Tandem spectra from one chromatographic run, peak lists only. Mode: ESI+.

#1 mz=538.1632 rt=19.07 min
520.9993; 100% / 505.0168; 47% / 283.0009; 18% / 281.0091; 12% / 282.0516; 5% / 519.2702; 2%

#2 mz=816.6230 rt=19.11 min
758.6306; 100% / 631.6246; 77% / 630.9178; 19% / 675.6357; 15% / 629.6792; 9% / 757.7269; 9% / 184.0722; 6% / 799.0961; 5% / 785.6571; 3% / 476.4877; 2% / 605.7469; 2%

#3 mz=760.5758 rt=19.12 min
184.0380; 100% / 701.5420; 64% / 184.9978; 25% / 185.9879; 8% / 577.5484; 2%

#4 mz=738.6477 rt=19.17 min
183.9618; 100% / 721.5508; 17% / 184.9800; 14%

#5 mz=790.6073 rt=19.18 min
649.4926; 100% / 732.5574; 37% / 605.5402; 27% / 184.0069; 10% / 731.4606; 7% / 650.1504; 4% / 604.6923; 3% / 603.5933; 3%

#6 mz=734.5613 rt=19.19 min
184.0398; 100% / 185.0456; 28% / 186.0493; 10%

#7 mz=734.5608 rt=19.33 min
184.0365; 100% / 185.0444; 27% / 186.0419; 12%

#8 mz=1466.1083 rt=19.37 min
733.5610; 100% / 732.5356; 58% / 734.5325; 52% / 747.5540; 16% / 746.5684; 10% / 748.5397; 9% / 1407.0278; 6% / 916.5916; 5% / 917.6316; 4% / 915.6204; 3%

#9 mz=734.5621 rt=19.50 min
184.0301; 100% / 185.0483; 28% / 186.0387; 12%

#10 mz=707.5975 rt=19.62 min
184.0737; 100% / 185.0773; 29% / 186.0782; 12%

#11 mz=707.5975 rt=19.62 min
184.0084; 100% / 185.0104; 33% / 186.0321; 14% / 689.6035; 8%

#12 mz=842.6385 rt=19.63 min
184.0752; 100% / 657.5660; 39% / 701.5804; 19% / 255.3118; 10% / 659.6852; 8% / 784.5906; 7% / 655.9912; 7% / 560.3449; 7% / 741.3728; 5% / 810.6831; 4% / 733.6675; 3% / 824.3622; 3% / 556.4399; 3% / 558.3428; 3%

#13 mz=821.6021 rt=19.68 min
183.9774; 100% / 763.4789; 18% / 184.9659; 16% / 704.6152; 5% / 803.5927; 3% / 738.4272; 3% / 804.5309; 2% / 386.3617; 2% / 502.2318; 2%

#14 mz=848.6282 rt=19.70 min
790.4493; 100% / 605.6219; 69% / 789.3322; 40% / 848.6369; 37% / 222.9947; 13% / 830.5001; 12% / 566.2258; 12% / 184.1784; 10% / 665.4480; 10% / 717.5648; 8% / 712.5651; 8% / 609.8566; 8% / 681.4613; 7% / 478.8700; 6%

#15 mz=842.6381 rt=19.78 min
657.7115; 100% / 701.6362; 86% / 783.6721; 84% / 183.9510; 41% / 560.1291; 28% / 656.9552; 22% / 810.6746; 20% / 659.3780; 19% / 842.6481; 17% / 462.5266; 13% / 748.7810; 13% / 782.6837; 13% / 556.5012; 11% / 728.5643; 10%

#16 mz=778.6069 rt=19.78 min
184.0740; 100% / 637.5208; 38% / 605.5523; 34% / 95.0857; 8% / 262.2545; 7% / 265.2525; 4% / 123.1171; 4% / 729.7562; 4% / 168.9966; 3% / 715.3344; 3% / 109.1013; 3% / 130.8272; 3% / 600.5876; 3% / 287.0564; 3%

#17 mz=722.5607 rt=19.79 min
184.0738; 100% / 185.0774; 27% / 186.0782; 11% / 722.5616; 3%

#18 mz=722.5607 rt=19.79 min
183.9950; 100% / 185.0004; 31% / 186.0044; 12% / 364.2358; 7% / 359.2922; 2%

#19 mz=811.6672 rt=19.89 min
753.5960; 100% / 184.0081; 40% / 185.0268; 11% / 186.0356; 5% / 714.7180; 4% / 626.4523; 3% / 793.5865; 2%

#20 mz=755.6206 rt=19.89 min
184.0739; 100% / 185.0774; 24% / 186.0783; 10% / 755.6223; 5%

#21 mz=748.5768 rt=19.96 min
184.0739; 100% / 185.0775; 25% / 186.0783; 11%

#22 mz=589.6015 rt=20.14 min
531.5531; 100% / 513.6517; 29% / 571.5633; 14% / 422.5153; 14% / 421.3706; 9% / 455.4111; 7% / 251.3057; 5% / 477.3342; 5% / 283.2991; 5% / 504.2525; 5% / 261.3029; 5% / 534.5957; 5% / 505.4823; 4% / 532.9308; 4%

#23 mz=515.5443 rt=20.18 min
272.3169; 100% / 271.3136; 58% / 273.3203; 37% / 290.3275; 29% / 289.3241; 20% / 260.3166; 11% / 291.3304; 9% / 515.5448; 8% / 259.3133; 7% / 497.5357; 4% / 496.5317; 4% / 261.3199; 4% / 243.2522; 3% / 242.2490; 3%

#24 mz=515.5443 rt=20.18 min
497.5728; 100% / 496.5915; 86% / 273.3319; 43% / 485.5727; 17% / 290.3533; 15% / 289.3481; 11% / 291.3360; 5% / 242.2580; 4% / 255.2917; 2%

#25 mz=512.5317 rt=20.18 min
270.3070; 100% / 288.3176; 23% / 512.5322; 12% / 258.3069; 11% / 494.5196; 3% / 242.2486; 3%

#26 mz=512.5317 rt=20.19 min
270.2699; 100% / 494.4941; 68% / 271.2695; 17% / 482.4946; 12% / 288.2896; 10% / 495.5159; 8% / 242.1994; 6% / 258.2896; 2%

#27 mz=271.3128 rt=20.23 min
135.1254; 100% / 107.1225; 42% / 226.0973; 31% / 159.1679; 25% / 121.1365; 22% / 67.0580; 21% / 177.1539; 21% / 169.0319; 21% / 111.9412; 19% / 211.2510; 19% / 228.1850; 19% / 253.2726; 18% / 81.0944; 17% / 71.0413; 14%

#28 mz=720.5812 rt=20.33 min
184.0739; 100% / 185.0774; 27% / 186.0782; 12%

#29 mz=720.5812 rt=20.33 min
184.0450; 100% / 185.0157; 30% / 186.0125; 14%

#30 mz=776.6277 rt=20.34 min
386.2777; 100% / 387.2809; 68% / 385.2740; 47% / 184.0740; 23% / 391.2793; 19% / 309.2790; 19% / 186.0781; 14% / 390.2766; 14% / 185.0775; 12% / 392.2827; 9% / 293.3037; 8% / 93.0698; 6% / 292.3028; 5% / 131.0848; 4%

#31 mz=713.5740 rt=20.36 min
572.5820; 100% / 571.6873; 17% / 570.6226; 10% / 573.2806; 3%

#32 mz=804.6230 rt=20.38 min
619.5282; 100% / 663.5108; 35% / 746.4488; 26% / 761.3907; 18% / 184.0008; 12% / 605.5457; 9% / 631.6363; 7% / 550.3016; 2% / 762.4100; 2%

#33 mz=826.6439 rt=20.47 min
768.6341; 100% / 641.6056; 54% / 767.7557; 42% / 808.6869; 30% / 794.6904; 15% / 627.4962; 12% / 739.6978; 11% / 685.3307; 11% / 603.5975; 11% / 591.5220; 9% / 753.5070; 8% / 809.3593; 8% / 783.5858; 8% / 613.5844; 7%

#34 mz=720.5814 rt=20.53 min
184.0247; 100% / 184.9946; 30% / 185.9965; 13%

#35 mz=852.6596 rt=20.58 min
735.7489; 100% / 628.8354; 91% / 667.6070; 77% / 611.2665; 69% / 794.6463; 68% / 724.6461; 65% / 819.5480; 44% / 711.7048; 43% / 546.5797; 30% / 765.9540; 30% / 183.9985; 25% / 460.4573; 24% / 542.2974; 23% / 645.6055; 21%

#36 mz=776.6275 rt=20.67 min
635.4835; 100% / 591.5048; 86% / 733.4477; 16% / 390.3804; 14% / 718.6130; 9% / 758.4771; 8% / 391.2533; 6% / 387.3309; 5% / 392.4603; 4% / 386.2708; 4% / 184.9922; 3% / 184.0890; 3% / 364.2988; 3% / 755.5109; 2%

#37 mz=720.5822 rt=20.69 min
183.9956; 100% / 185.0146; 31% / 186.0116; 13%

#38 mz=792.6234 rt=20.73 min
651.5502; 100% / 734.7223; 56% / 607.6092; 43% / 183.9682; 13% / 733.8602; 8% / 605.6192; 6% / 606.7390; 5% / 262.2498; 3%

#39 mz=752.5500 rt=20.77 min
391.3102; 100% / 390.3208; 61% / 392.3151; 60% / 365.2890; 55% / 734.5839; 46% / 364.2885; 41% / 388.3124; 29% / 362.2957; 29% / 366.2937; 25% / 363.3030; 22% / 389.3344; 20% / 361.2919; 14% / 387.3065; 14% / 611.6108; 4%

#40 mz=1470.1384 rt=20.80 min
735.5625; 100% / 736.5212; 54% / 734.5564; 53% / 749.5704; 14% / 750.5770; 8% / 748.5441; 7% / 918.5524; 6% / 1411.1445; 5% / 919.7041; 4% / 733.8416; 4% / 917.5983; 3% / 1410.4631; 3%

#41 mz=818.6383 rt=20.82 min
760.5587; 100% / 677.5599; 85% / 184.0020; 58% / 578.3847; 9% / 633.7243; 5% / 761.3149; 4% / 653.6456; 4% / 633.0890; 3% / 480.4442; 3% / 676.3943; 3% / 758.5734; 2%

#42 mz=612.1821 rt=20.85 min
357.0687; 100% / 355.0708; 64% / 356.0714; 45% / 221.0849; 24% / 239.0956; 22% / 285.0104; 22% / 149.0453; 21% / 299.0626; 19% / 287.0080; 17% / 301.0600; 17% / 417.0358; 13% / 223.0817; 12% / 420.9944; 12% / 402.9833; 10%

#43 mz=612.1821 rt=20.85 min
357.0419; 100% / 355.0217; 54% / 356.0478; 41% / 579.1068; 10% / 221.0185; 6% / 283.0063; 5% / 280.9850; 5% / 373.1012; 5% / 223.0479; 3% / 371.0331; 3% / 282.0306; 3% / 595.1349; 2% / 417.1364; 2%

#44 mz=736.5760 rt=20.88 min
183.9921; 100% / 184.9930; 28% / 185.9840; 13%

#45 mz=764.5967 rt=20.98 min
184.0738; 100% / 186.0782; 45% / 185.0774; 44% / 187.0817; 11% / 184.0533; 2% / 188.0828; 2%

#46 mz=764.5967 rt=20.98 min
184.0298; 100% / 185.0386; 46% / 186.0044; 44% / 187.0065; 11%

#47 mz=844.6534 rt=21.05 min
659.5535; 100% / 184.0897; 74% / 703.5562; 48% / 784.6617; 31% / 578.3952; 20% / 658.5501; 11% / 588.4112; 8% / 505.3047; 7% / 477.2901; 7% / 786.1262; 7% / 815.0629; 6% / 587.3005; 6% / 438.3640; 5% / 561.3652; 5%

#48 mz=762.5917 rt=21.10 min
184.0861; 100% / 378.2982; 28% / 185.0468; 28% / 385.3524; 13% / 186.0578; 10% / 744.6212; 6%

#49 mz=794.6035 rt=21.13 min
653.5908; 100% / 184.0438; 63% / 652.7500; 21% / 651.5719; 7% / 654.2866; 4%

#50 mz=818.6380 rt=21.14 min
184.0738; 100% / 677.5510; 21% / 633.5827; 13% / 504.3459; 5% / 95.0858; 4% / 109.1014; 3% / 293.2858; 3%

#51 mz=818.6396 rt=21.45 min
183.9987; 100% / 633.6102; 40% / 550.3771; 17% / 760.5992; 10% / 508.5129; 4% / 677.6169; 2%

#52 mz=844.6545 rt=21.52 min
659.5443; 100% / 184.0973; 21% / 786.6331; 11% / 703.6398; 9% / 550.3654; 7% / 785.5422; 4% / 826.1685; 3% / 643.0255; 3% / 311.3472; 2% / 423.3419; 2%

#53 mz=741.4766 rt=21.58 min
380.2798; 100% / 379.2433; 94% / 600.6235; 51% / 698.5568; 42% / 697.5535; 40% / 723.5262; 39% / 378.3087; 39% / 363.2730; 32% / 362.3479; 31% / 381.3224; 31% / 570.6177; 19% / 599.5813; 19% / 364.2321; 18% / 361.2689; 16%

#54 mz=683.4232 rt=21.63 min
579.6317; 100% / 605.3661; 28% / 557.2733; 21% / 479.2523; 4% / 453.2272; 4%

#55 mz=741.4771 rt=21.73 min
600.5112; 100% / 682.4578; 96% / 681.4608; 37% / 599.6443; 5% / 698.5930; 4% / 723.6871; 3% / 558.5459; 2% / 379.9342; 2%

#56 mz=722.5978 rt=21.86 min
184.0738; 100% / 185.0774; 26% / 186.0782; 10%

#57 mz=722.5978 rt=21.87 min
184.0090; 100% / 184.9917; 28% / 185.9924; 12%

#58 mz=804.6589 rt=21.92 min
184.0741; 100% / 186.0784; 36% / 185.0776; 36% / 680.4547; 7% / 385.2744; 7% / 386.2743; 6% / 681.3169; 6% / 492.4691; 6% / 367.1959; 6% / 187.0806; 5% / 300.2330; 4% / 173.9863; 4% / 760.9513; 4% / 387.2831; 4%

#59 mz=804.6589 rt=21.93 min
619.5277; 100% / 746.6637; 73% / 419.3356; 71% / 663.6060; 54% / 420.2420; 41% / 786.6763; 39% / 761.3732; 21% / 745.4695; 21% / 418.4423; 19% / 184.0639; 18% / 186.1055; 14% / 787.4759; 14% / 386.3314; 14% / 794.2758; 13%

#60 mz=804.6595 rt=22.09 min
390.3307; 100% / 663.6993; 79% / 415.3524; 46% / 619.6159; 42% / 746.6353; 38% / 786.9265; 14% / 185.0715; 8% / 520.2957; 8% / 416.3170; 7% / 703.6514; 6% / 774.4622; 6% / 413.3963; 6% / 769.6241; 6% / 775.1873; 6%

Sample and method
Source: Homo sapiens
Acquired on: LTQ Orbitrap Velos
This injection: material: cells; treatment: mock infection; strain: HEK293T-ACE2
Dataset: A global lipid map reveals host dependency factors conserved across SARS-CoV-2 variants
